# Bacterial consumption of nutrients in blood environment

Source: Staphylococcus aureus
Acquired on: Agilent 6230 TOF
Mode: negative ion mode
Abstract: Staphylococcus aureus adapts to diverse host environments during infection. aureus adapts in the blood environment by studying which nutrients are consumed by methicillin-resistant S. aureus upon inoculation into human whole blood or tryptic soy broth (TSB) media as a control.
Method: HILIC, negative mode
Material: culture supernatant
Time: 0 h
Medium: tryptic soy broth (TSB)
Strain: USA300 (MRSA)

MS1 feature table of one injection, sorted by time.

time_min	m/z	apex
1.94	510.087	3.5e4
1.94	381.012	3.5e4
1.94	647.064	2.0e4
1.94	889.069	1.8e4
1.94	672.148	1.7e4
1.94	1158.988	1.6e4
1.94	683.285	1.4e4
1.94	272.923	1.0e4
1.94	365.048	7.5e3
1.94	416.110	7.2e3
1.94	285.045	6.5e3
1.94	350.931	6.4e3
1.96	456.101	5.7e4
1.96	671.135	5.1e4
1.96	388.063	3.8e4
1.96	517.132	2.6e4
1.96	567.146	1.9e4
1.96	454.110	1.7e4
1.96	254.912	1.4e4
1.96	1027.363	1.4e4
1.96	197.894	1.1e4
1.96	321.022	8.8e3
1.96	469.110	7.1e3
1.98	1005.381	5.2e4
1.98	1125.340	4.1e4
1.98	187.000	2.8e4
1.98	987.046	2.6e4
1.98	554.174	1.8e4
1.98	329.011	1.4e4
1.98	352.889	1.4e4
1.98	252.951	1.3e4
1.98	437.048	1.2e4
1.98	445.156	1.0e4
1.98	268.989	1.0e4
1.98	656.211	8.4e3
1.98	323.062	8.3e3
1.98	251.042	8.0e3
1.99	423.159	2.5e4
1.99	395.127	1.7e4
1.99	437.173	1.5e4
1.99	624.208	1.1e4
1.99	669.269	9.5e3
1.99	432.856	7.6e3
1.99	282.962	6.6e3
2.01	747.129	3.5e4
2.01	527.174	1.9e4
2.01	891.385	1.2e4
2.01	334.879	1.2e4
2.03	1085.023	1.9e4
2.03	264.938	8.2e3
2.03	431.140	8.0e3
2.04	466.063	1.2e4
2.04	725.240	1.1e4
2.04	749.298	8.3e3
2.04	1183.002	7.1e3
2.06	965.064	2.1e4
2.08	368.085	9.2e3
2.09	606.974	1.0e4
2.11	628.956	4.3e4
2.11	453.136	3.6e4
2.11	442.086	3.3e4
2.11	530.979	2.3e4
2.11	777.241	1.1e4
2.11	846.894	8.2e3
2.11	726.933	7.7e3
2.13	582.183	1.9e4
2.13	469.100	1.1e4
2.13	250.970	7.6e3
2.14	489.184	1.9e4
2.14	521.106	7.7e3
2.18	518.981	1.6e4
2.18	566.220	1.1e4
2.18	635.178	8.9e3
2.18	612.800	7.7e3
2.19	571.129	1.4e4
2.19	92.006	1.1e4
2.19	513.822	7.5e3
2.21	586.853	2.7e4
2.21	483.147	1.6e4
2.21	638.940	1.4e4
2.21	514.828	9.9e3
2.21	632.791	7.7e3
2.21	568.168	7.0e3
2.23	565.131	1.9e4
2.24	550.083	5.1e4
2.24	608.834	2.7e4
2.24	768.018	2.3e4
2.24	513.157	2.1e4
2.24	670.041	1.3e4
2.24	490.880	6.5e3
2.26	467.153	3.5e4
2.26	1006.126	1.5e4
2.26	788.192	1.5e4
2.26	634.185	1.4e4
2.26	648.061	1.2e4
2.26	98.972	1.1e4
2.28	908.149	3.0e4
2.28	810.171	1.8e4
2.28	354.125	9.7e3
2.28	1126.083	9.4e3
2.29	414.879	1.0e4
2.31	233.946	3.5e4
2.31	335.961	2.3e4
2.31	496.073	1.4e4
2.31	226.862	1.2e4
2.33	224.865	5.7e4
2.33	428.101	7.6e3
2.34	621.156	3.6e4
2.34	624.191	1.8e4
2.34	1115.948	1.4e4
2.34	391.904	1.0e4
2.34	839.092	9.1e3
2.34	144.973	8.9e3
2.34	741.116	8.5e3
2.34	596.191	6.7e3
2.36	809.082	4.6e4
2.36	711.105	2.5e4
2.36	1027.016	1.6e4
2.36	907.059	1.5e4
2.36	689.127	1.3e4
2.36	537.101	1.0e4
2.36	929.040	9.6e3
2.38	398.095	1.4e4
2.39	608.194	1.7e4
2.39	395.191	1.6e4
2.39	439.122	1.0e4
2.39	1124.995	8.3e3
2.43	392.903	3.9e4
2.43	1135.337	1.4e4
2.43	851.210	6.4e3
2.44	766.791	7.7e3
2.46	1037.365	9.9e3
2.46	1015.378	7.2e3
2.48	482.057	3.1e4
2.48	826.770	2.6e4
2.48	971.169	1.9e4
2.48	717.802	1.9e4
2.48	873.192	1.9e4
2.48	551.118	1.6e4
2.48	608.182	1.1e4
2.48	965.171	9.6e3
2.49	747.236	2.6e4
2.49	195.950	2.4e4
2.49	777.782	1.2e4
2.49	1038.004	6.9e3
2.51	1091.126	8.0e3
2.51	632.815	6.4e3
2.53	649.259	5.4e4
2.53	453.137	3.9e4
2.53	523.178	3.9e4
2.53	668.814	2.8e4
2.53	510.160	2.3e4
2.53	583.198	2.0e4
2.53	543.135	1.9e4
2.53	619.826	1.8e4
2.53	867.195	1.1e4
2.53	603.122	8.8e3
2.53	492.078	8.5e3
2.53	723.080	7.6e3
2.54	655.248	3.6e4
2.54	652.222	2.8e4
2.54	394.100	1.5e4
2.54	468.043	1.2e4
2.54	672.178	9.4e3
2.56	570.837	7.6e3
2.58	216.927	3.1e4
2.58	536.008	2.6e4
2.58	848.752	2.4e4
2.58	512.071	2.3e4
2.58	655.967	1.7e4
2.58	679.805	1.5e4
2.58	62.964	1.5e4
2.58	557.990	1.2e4
2.58	946.729	1.2e4
2.58	551.281	1.1e4
2.58	316.113	1.0e4
2.58	788.774	8.5e3
2.58	873.903	6.8e3
2.59	375.009	5.5e4
2.59	519.158	5.0e4
2.59	469.103	3.2e4
2.59	336.886	2.5e4
2.59	653.224	1.3e4
2.59	651.096	1.2e4
2.59	164.956	1.2e4
2.59	739.786	8.4e3
2.59	495.105	8.3e3
2.61	750.776	3.4e4
2.61	434.863	3.2e4
2.61	816.341	1.6e4
2.61	576.181	1.3e4
2.61	719.257	1.1e4
2.61	581.828	8.6e3
2.61	775.925	8.1e3
2.61	440.089	6.6e3
2.63	242.076	5.5e4
2.63	179.054	4.6e4
2.63	546.205	4.4e4
2.63	323.029	3.5e4
2.63	652.798	3.0e4
2.63	345.020	2.6e4
2.63	553.121	2.4e4
2.63	365.048	2.2e4
2.63	540.223	1.9e4
2.63	554.822	1.8e4
2.63	372.082	1.8e4
2.63	524.177	1.7e4
2.63	377.052	1.5e4
2.63	734.215	1.4e4
2.63	402.996	1.4e4
2.63	810.248	1.1e4
2.63	606.181	1.1e4
2.63	479.111	9.7e3
2.63	751.194	9.4e3
2.63	243.076	8.9e3
2.63	284.915	7.4e3
2.63	718.364	7.1e3
2.63	561.116	7.1e3
2.63	328.134	7.0e3
2.63	1071.420	6.9e3
2.63	608.162	6.8e3
2.63	527.133	6.5e3
2.63	589.215	6.5e3
2.63	736.212	6.5e3
2.64	380.084	4.9e4
2.64	463.132	3.7e4
2.64	478.062	2.2e4
2.64	578.195	2.1e4
2.64	426.163	2.0e4
2.64	516.226	1.5e4
2.64	504.054	1.4e4
2.64	584.186	1.2e4
2.64	735.226	1.2e4
2.64	712.265	1.2e4
2.64	712.186	1.0e4
2.64	793.403	1.0e4
2.64	475.030	1.0e4
2.64	509.147	9.9e3
2.64	486.044	9.9e3
2.64	188.002	9.8e3
2.64	541.154	9.8e3
2.64	512.829	9.5e3
2.64	690.380	9.0e3
2.64	381.103	8.8e3
2.64	290.087	8.7e3
2.64	792.316	8.7e3
2.64	772.757	7.9e3
2.64	326.989	7.8e3
2.64	669.222	7.5e3
2.64	377.104	7.4e3
2.64	633.208	6.7e3
2.64	891.385	6.5e3
2.66	564.200	3.1e4
2.66	388.064	2.9e4
2.66	278.981	1.7e4
2.66	594.212	1.3e4
2.66	941.314	1.2e4
2.66	582.180	1.2e4
2.66	820.306	1.1e4
2.66	558.148	9.3e3
2.66	548.184	8.7e3
2.66	662.185	8.2e3
2.66	450.103	7.5e3
2.68	406.075	5.1e4
2.68	587.264	4.9e4
2.68	550.024	3.8e4
2.68	424.115	3.8e4
2.68	370.064	2.8e4
2.68	491.225	2.6e4
2.68	568.200	2.6e4
2.68	505.244	2.4e4
2.68	455.109	2.2e4
2.68	199.001	2.0e4
2.68	540.168	1.7e4
2.68	337.053	1.6e4
2.68	498.055	1.5e4
2.68	351.071	1.5e4
2.68	254.912	1.5e4
2.68	362.028	1.4e4
2.68	581.096	1.3e4
2.68	529.128	1.3e4
2.68	410.163	1.3e4
2.68	409.212	1.2e4
2.68	519.257	1.2e4
2.68	409.075	1.1e4
2.68	394.956	1.1e4
2.68	722.327	1.1e4
2.68	570.177	1.1e4
2.68	436.156	1.0e4
2.68	701.049	9.9e3
2.68	689.286	9.8e3
2.68	713.252	9.1e3
2.68	339.198	8.9e3
2.68	610.146	8.7e3
2.68	443.115	8.5e3
2.68	487.135	8.3e3
2.68	462.161	8.3e3
2.68	515.121	8.1e3
2.68	623.238	8.0e3
2.68	184.983	7.8e3
2.68	347.031	7.8e3
2.68	486.134	7.7e3
2.68	272.923	7.3e3
2.68	335.066	7.1e3
2.68	556.143	6.9e3
2.68	559.146	6.6e3
2.68	550.189	6.3e3
2.69	296.980	4.1e4
2.69	409.143	3.3e4
2.69	395.058	3.0e4
2.69	612.158	2.2e4
2.69	311.167	1.8e4
2.69	325.182	1.6e4
2.69	522.092	1.5e4
2.69	887.918	1.2e4
2.69	514.109	1.2e4
2.69	275.047	1.1e4
2.69	478.146	9.5e3
2.69	435.034	8.5e3
2.69	396.085	8.5e3
2.69	457.101	7.8e3
2.69	297.146	7.8e3
2.69	429.104	7.5e3
2.69	297.074	7.3e3
2.69	282.963	7.1e3
2.69	552.185	7.1e3
2.69	474.112	6.9e3
2.69	496.145	6.9e3
2.69	538.169	6.5e3
2.71	224.865	4.1e4
2.71	423.158	3.5e4
2.71	592.179	2.0e4
2.71	625.223	1.8e4
2.71	268.989	1.4e4
2.71	171.010	1.3e4
2.71	367.103	1.1e4
2.71	301.057	9.3e3
2.71	909.902	8.9e3
2.71	226.862	8.6e3
2.71	294.870	7.9e3
2.71	291.045	7.1e3
2.71	178.883	7.0e3
2.73	210.913	4.8e4
2.73	669.982	4.4e4
2.73	572.005	4.4e4
2.73	461.154	2.8e4
2.73	133.922	2.4e4
2.73	1158.987	2.1e4
2.73	789.941	2.0e4
2.73	197.893	1.8e4
2.73	233.946	1.8e4
2.73	691.964	1.5e4
2.73	231.045	1.4e4
2.73	504.157	1.2e4
2.73	239.073	8.7e3
2.73	603.078	8.0e3
2.73	1007.878	7.7e3
2.73	1129.119	7.3e3
2.73	335.961	7.1e3
2.74	229.046	4.4e4
2.74	271.989	3.3e4
2.74	1056.965	2.7e4
2.74	911.184	1.9e4
2.74	791.230	6.8e3
2.74	111.007	6.7e3
2.74	1067.929	6.4e3
2.76	114.932	4.0e4
2.76	159.964	2.8e4
2.76	1055.891	2.7e4
2.76	523.090	1.8e4
2.76	393.076	1.5e4
2.76	166.965	1.4e4
2.76	1057.896	1.1e4
2.76	1053.874	1.1e4
2.76	567.182	1.0e4
2.76	1031.143	9.7e3
2.76	593.988	9.7e3
2.76	171.063	7.0e3
2.76	212.910	6.7e3
2.76	570.170	6.4e3
2.76	626.224	6.3e3
2.76	248.037	6.3e3
2.78	115.919	4.3e4
2.78	813.212	2.0e4
2.78	474.030	1.9e4
2.78	187.002	8.9e3
2.79	535.118	5.4e4
2.79	478.039	2.8e4
2.79	146.922	2.2e4
2.79	453.995	1.2e4
2.79	611.177	1.1e4
2.79	113.934	8.8e3
2.79	933.168	7.0e3
2.81	376.054	1.3e4
2.81	715.233	9.9e3
2.81	637.162	7.7e3
2.81	663.162	7.5e3
2.81	232.938	7.5e3
2.81	174.946	6.8e3
2.83	595.272	5.7e4
